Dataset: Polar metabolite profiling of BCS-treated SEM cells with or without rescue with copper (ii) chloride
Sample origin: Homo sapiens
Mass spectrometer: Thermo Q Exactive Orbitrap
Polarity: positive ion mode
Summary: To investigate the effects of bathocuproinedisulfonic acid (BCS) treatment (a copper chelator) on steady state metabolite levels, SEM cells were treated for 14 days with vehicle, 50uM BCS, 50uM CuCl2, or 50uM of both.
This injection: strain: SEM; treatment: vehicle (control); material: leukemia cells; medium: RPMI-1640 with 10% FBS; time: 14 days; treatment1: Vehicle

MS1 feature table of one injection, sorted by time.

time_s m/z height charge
638 319.160 8.6e4 -
638 260.044 7.8e4 -
638 271.042 6.7e4 -
638 383.102 6.3e4 -
640 134.118 8.0e5 1
640 230.066 8.0e5 1
640 222.061 5.5e5 -
640 290.145 5.2e5 -
640 229.043 3.5e5 -
640 475.094 2.3e5 -
640 110.024 2.2e5 -
640 176.055 2.0e5 -
640 184.067 2.0e5 -
640 174.040 2.0e5 -
640 391.100 1.9e5 -
640 431.078 1.8e5 -
640 113.035 1.7e5 -
640 283.018 1.6e5 -
640 189.051 1.5e5 -
640 302.070 1.5e5 -
640 127.050 1.3e5 -
640 180.050 1.3e5 -
640 160.060 1.2e5 -
640 246.061 1.2e5 -
640 143.045 1.2e5 -
640 162.040 1.1e5 -
640 301.052 9.9e4 -
640 398.056 9.1e4 -
640 403.013 8.5e4 -
640 380.047 8.5e4 -
640 339.102 8.0e4 -
640 103.955 7.5e4 -
640 324.058 7.1e4 -
640 284.040 6.8e4 -
640 381.050 6.3e4 -
641 270.148 6.9e5 1
641 234.077 6.9e5 1
641 281.030 3.7e5 -
641 163.071 3.6e5 -
641 248.087 3.3e5 -
641 276.071 3.1e5 -
641 223.056 2.9e5 -
641 243.026 1.3e5 -
641 266.087 1.2e5 -
641 338.076 1.1e5 -
641 230.077 1.1e5 -
641 100.039 9.6e4 -
641 219.026 9.2e4 -
641 355.063 8.7e4 -
641 116.034 8.7e4 -
641 506.256 8.1e4 -
641 196.021 7.9e4 -
641 286.053 7.4e4 -
641 179.066 6.9e4 -
641 214.099 6.4e4 -
643 223.075 5.4e5 -
643 208.045 2.4e5 -
643 150.998 2.3e5 -
643 317.047 2.2e5 -
643 383.115 1.7e5 -
643 391.085 1.6e5 -
643 245.027 1.5e5 -
643 198.097 1.3e5 -
643 222.982 1.0e5 -
643 217.082 9.4e4 -
643 184.085 8.3e4 -
643 87.055 8.2e4 -
643 87.104 7.9e4 -
643 449.089 7.9e4 -
643 280.066 6.8e4 -
643 215.066 6.6e4 -
644 104.071 6.0e5 -
644 184.049 3.5e5 -
644 262.139 3.1e5 -
644 364.098 2.2e5 -
644 304.161 2.1e5 -
644 246.001 1.1e5 -
644 190.082 9.9e4 -
646 347.058 2.1e5 -
646 419.079 1.3e5 -
646 272.038 1.1e5 -
646 312.092 6.3e4 -
647 369.053 2.3e5 -
647 868.132 1.2e5 -
647 139.087 9.9e4 -
647 342.102 8.9e4 -
649 347.071 4.0e5 -
649 178.993 1.5e5 -
649 283.042 1.2e5 -
649 273.072 9.7e4 -
649 222.040 8.9e4 -
650 142.948 9.8e4 -
650 319.076 6.9e4 -
652 447.065 7.5e4 -
653 171.005 1.7e5 -
653 276.155 1.3e5 -
653 389.129 9.9e4 -
653 192.987 7.8e4 -
655 393.102 8.3e4 -
655 391.960 6.8e4 -
658 318.092 3.1e5 -
658 340.086 2.1e5 -
658 205.082 1.8e5 -
658 433.094 7.5e4 -
659 252.993 6.4e5 -
659 181.008 4.4e5 -
659 249.060 3.9e5 -
659 273.037 3.7e5 -
659 271.042 1.9e5 -
659 482.996 1.9e5 -
659 313.029 1.5e5 -
659 268.967 1.4e5 -
659 259.045 1.1e5 -
659 412.961 7.2e4 -
659 250.056 7.0e4 -
659 294.115 6.8e4 -
659 231.050 6.2e4 -
661 307.077 2.1e5 -
661 219.050 1.7e5 -
661 335.058 1.3e5 -
661 204.050 1.3e5 -
661 224.077 1.2e5 -
661 275.040 1.1e5 -
661 167.034 9.8e4 -
661 454.997 9.2e4 -
661 408.005 8.7e4 -
661 189.123 8.5e4 -
661 329.097 6.6e4 -
661 185.044 6.5e4 -
662 228.050 7.4e5 1
662 260.076 3.0e5 -
662 231.061 2.3e5 -
662 246.985 2.3e5 -
662 319.063 1.9e5 -
662 431.101 1.9e5 -
662 336.022 1.6e5 -
662 201.051 9.2e4 -
662 366.065 8.4e4 -
662 279.082 7.7e4 -
662 330.028 6.6e4 -
662 243.061 6.4e4 -
664 210.061 6.3e5 -
664 589.042 5.0e5 1
664 226.056 2.1e5 -
664 274.056 2.0e5 -
664 611.021 1.3e5 -
664 203.055 1.1e5 -
664 426.989 1.0e5 -
664 287.037 9.8e4 -
664 97.027 9.1e4 -
664 314.107 9.0e4 -
664 330.102 7.7e4 -
665 291.082 6.0e5 1
665 191.066 2.0e5 -
665 759.968 1.9e5 -
665 321.092 1.3e5 -
665 282.082 8.7e4 -
665 259.056 8.6e4 -
665 170.058 6.5e4 -
667 737.990 6.9e5 1
667 753.963 1.8e5 -
667 567.059 1.5e5 -
667 97.029 1.3e5 -
667 241.034 1.3e5 -
667 239.128 1.0e5 -
667 212.087 9.4e4 -
667 169.097 8.1e4 -
667 279.070 7.3e4 -
667 664.454 6.8e4 -
667 533.999 6.2e4 -
668 912.000 1.3e5 -
668 428.073 1.1e5 -
668 180.050 9.0e4 -
670 589.007 6.6e5 1
670 567.967 2.6e5 -
670 547.000 2.5e5 1
670 627.945 1.8e5 1
670 194.085 1.1e5 -
670 73.065 8.6e4 -
670 260.197 7.5e4 -
670 168.069 7.5e4 -
671 560.922 4.9e5 1
671 545.950 2.3e5 -
671 97.991 2.2e5 -
671 139.018 2.2e5 -
671 586.974 2.0e5 -
671 140.034 1.1e5 -
671 567.928 9.0e4 -
671 563.920 6.7e4 -
671 213.094 6.3e4 -
673 551.953 3.8e5 1
673 348.069 3.4e5 1
673 601.951 2.4e5 -
673 243.026 1.9e5 -
673 104.107 1.9e5 -
673 206.113 1.0e5 -
673 180.045 8.4e4 -
673 369.099 7.5e4 -
673 582.905 6.6e4 -
673 525.030 6.5e4 -
673 317.060 6.4e4 -
674 746.094 9.3e4 -
674 212.103 6.6e4 -
674 158.118 6.6e4 -
674 171.102 6.3e4 -
676 247.056 1.6e5 -
676 322.076 1.0e5 -
676 589.951 9.3e4 -
676 364.064 8.9e4 -
676 335.071 6.9e4 -
676 270.083 6.2e4 -
677 303.047 2.3e5 -
677 159.040 2.1e5 -
677 280.066 1.2e5 -
677 88.039 1.0e5 -
677 281.098 9.6e4 -
677 553.949 6.4e4 -
677 116.034 6.2e4 -
679 199.033 6.8e5 -
679 258.060 3.3e5 -
679 95.060 1.5e5 -
679 294.081 1.4e5 -
679 312.092 1.2e5 -
679 363.066 8.6e4 -
679 215.006 8.2e4 -
679 112.076 6.3e4 -
680 118.086 8.0e5 1
680 154.097 4.1e5 -
680 124.087 2.5e5 -
680 205.154 7.9e4 -
680 302.243 7.8e4 -
680 284.098 7.7e4 -
682 317.047 2.1e5 -
682 438.220 7.7e4 -
683 362.118 1.6e5 -
683 319.112 8.8e4 -
683 259.044 6.9e4 -
685 375.113 2.0e5 -
685 248.076 1.7e5 -
685 155.082 1.3e5 -
685 744.079 9.0e4 -
685 377.165 8.2e4 -
685 287.037 7.9e4 -
685 206.055 6.8e4 -
686 365.068 2.4e5 -
686 360.113 2.0e5 -
686 252.992 1.6e5 -
686 387.064 1.5e5 -
686 307.065 1.3e5 -
686 381.041 7.6e4 -
686 450.017 6.6e4 -
689 363.150 1.6e5 -
689 287.087 9.1e4 -
691 343.052 4.9e5 1
691 350.155 2.0e5 -
691 631.166 1.2e5 -
691 187.000 6.9e4 -
692 288.071 1.1e5 -
694 404.024 2.1e5 -
694 175.180 1.8e5 -
694 484.275 1.2e5 -
694 346.087 7.5e4 -
695 181.008 2.1e5 -
697 236.124 1.1e5 -
699 290.145 1.1e5 -
699 142.948 6.1e4 -
700 175.144 2.1e5 -
700 238.038 8.2e4 -
700 128.954 6.9e4 -
700 261.037 6.5e4 -
702 146.165 2.4e5 -
703 391.959 6.9e4 -
705 364.098 2.6e5 -
706 369.052 1.1e5 -
708 347.071 6.2e5 -
708 258.061 2.6e5 -
708 746.095 2.6e5 1
709 170.092 4.5e5 -
709 164.067 2.5e5 -
709 213.035 1.1e5 -
709 254.996 8.8e4 -
709 289.066 8.7e4 -
709 207.109 8.2e4 -
709 281.953 7.6e4 -
709 270.002 6.3e4 -
711 195.025 4.8e5 -
711 123.040 4.0e5 1
711 228.975 1.8e5 -
711 156.991 1.7e5 -
711 217.045 1.7e5 -
711 211.003 1.2e5 -
711 153.993 1.1e5 -
711 329.058 9.7e4 -
711 115.964 9.0e4 -
711 236.051 8.7e4 -
711 265.976 8.3e4 -
711 158.986 8.0e4 -
711 212.056 7.4e4 -
711 225.978 7.2e4 -
711 230.971 7.0e4 -
711 256.951 6.3e4 -
711 197.023 6.1e4 -
712 141.051 1.8e5 -
712 276.071 1.5e5 -
714 117.114 1.9e5 -
714 264.071 1.3e5 -
714 281.026 8.6e4 -
714 616.158 8.2e4 -
714 635.139 6.8e4 -
715 164.103 6.3e5 1
715 613.154 4.4e5 1
715 210.061 1.8e5 -
715 590.088 1.7e5 -
715 641.146 1.7e5 -
715 675.080 1.4e5 -
715 310.086 1.3e5 -
715 669.076 7.2e4 -
717 277.102 2.8e5 -
717 208.093 1.2e5 -
717 134.967 1.2e5 -
717 259.093 1.0e5 -
717 230.990 6.6e4 -
718 203.150 7.1e5 1
718 156.948 1.1e5 -
718 248.076 9.6e4 -
720 322.076 5.9e5 1
720 454.096 2.0e5 -
721 319.076 6.4e5 1
721 278.086 1.0e5 -
723 263.087 6.5e5 1
723 142.939 3.0e5 -
723 245.077 2.8e5 -
723 164.920 1.3e5 -
723 262.888 1.1e5 -
723 271.053 9.6e4 -
723 285.069 9.1e4 -
724 249.072 3.5e5 -
724 208.045 8.2e4 -
726 280.066 1.8e5 -
726 215.081 1.6e5 -
726 201.040 9.0e4 -
729 528.926 1.2e5 1
729 522.931 7.4e4 -
729 621.934 6.6e4 -
730 506.958 5.1e5 -
730 547.972 4.8e5 1
730 444.030 4.2e5 1
730 524.955 3.4e5 1
730 523.971 2.6e5 1
730 561.966 9.9e4 -
730 990.912 7.7e4 -
730 97.027 6.7e4 -
730 546.938 6.3e4 -
730 544.942 6.2e4 -
732 563.946 1.6e5 -
732 528.940 1.6e5 -
732 256.030 1.3e5 -
732 698.967 1.0e5 -
732 566.922 8.3e4 -
732 289.980 7.9e4 -
732 97.029 7.6e4 -
732 537.898 6.7e4 -
732 569.951 6.2e4 -
734 297.056 1.4e5 -
734 274.041 1.2e5 -
734 578.923 9.6e4 -
734 305.061 6.8e4 -
735 292.982 1.0e5 -
735 565.979 6.3e4 -
737 294.081 1.9e5 -
737 310.008 1.6e5 -
737 236.998 1.3e5 -
737 230.990 1.1e5 -
737 363.066 1.0e5 -
737 314.963 7.6e4 -
737 176.995 7.5e4 -
737 128.954 6.9e4 -
737 706.364 6.8e4 -
738 231.011 6.2e4 -
740 286.053 7.3e4 -
740 245.026 6.2e4 -
741 175.180 1.6e5 -
741 405.006 7.9e4 -
743 389.031 4.9e5 1
743 384.076 3.9e5 1
743 341.002 1.1e5 -
743 706.077 1.0e5 -
743 618.319 8.8e4 -
743 411.013 8.2e4 -
743 362.984 8.2e4 -
744 606.083 2.0e5 -
744 322.992 1.6e5 -
747 243.965 6.5e5 1
747 235.092 2.3e5 -
747 184.108 1.9e5 -
747 464.939 1.0e5 -
749 521.937 7.6e4 -
749 543.959 7.3e4 -
750 505.959 5.1e5 -
750 505.974 2.0e5 -
